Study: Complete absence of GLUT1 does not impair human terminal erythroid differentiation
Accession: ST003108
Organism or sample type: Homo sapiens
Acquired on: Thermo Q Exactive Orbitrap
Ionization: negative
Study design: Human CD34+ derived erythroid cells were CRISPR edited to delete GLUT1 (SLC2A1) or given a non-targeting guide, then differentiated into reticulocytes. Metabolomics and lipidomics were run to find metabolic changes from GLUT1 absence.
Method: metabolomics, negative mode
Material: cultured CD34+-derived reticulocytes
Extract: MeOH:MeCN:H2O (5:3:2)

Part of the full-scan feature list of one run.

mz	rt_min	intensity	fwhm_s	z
198.9170	3.90	9.6e3	14	-
324.8769	3.90	5.2e3	8	-
240.0634	3.90	5.0e3	3	-
252.8607	3.90	4.8e3	3	-
242.8669	3.90	4.7e3	5	-
316.7786	3.90	4.5e3	4	-
175.8875	3.90	4.5e3	14	-
182.8606	3.90	3.9e3	6	-
294.8309	3.91	3.4e4	11	1
236.9025	3.91	7.5e3	7	-
216.9278	3.91	7.0e3	10	-
320.8613	3.91	6.9e3	10	-
260.9098	3.91	5.5e3	6	-
212.8488	3.91	4.8e3	7	-
272.8947	3.91	4.4e3	4	-
156.9293	3.91	4.2e3	8	-
181.9462	3.91	4.1e3	7	-
314.8648	3.91	3.9e3	6	-
318.8018	3.91	3.8e3	4	-
259.8188	3.91	2.8e3	4	-
197.9571	3.92	1.5e4	10	-
683.1724	3.92	3.8e3	4	-
158.9492	3.94	5.3e3	9	-
235.8714	3.94	3.5e3	6	-
209.8490	3.94	3.2e3	4	-
280.9572	3.95	5.4e3	12	-
176.8866	3.95	5.2e3	12	-
261.0596	3.95	4.0e3	4	-
256.9127	3.95	3.6e3	6	-
278.8841	3.95	3.1e3	9	-
123.0073	3.95	2.8e3	10	-
138.9402	3.95	2.8e3	7	-
256.8460	3.96	1.6e4	17	-
113.0593	3.96	3.4e3	6	-
220.9356	3.97	4.0e3	9	-
129.0179	3.98	5.4e3	7	-
87.0184	3.98	4.4e3	7	-
118.0396	3.98	2.8e3	4	-
118.9501	3.99	7.2e3	16	-
157.9200	3.99	4.7e3	11	-
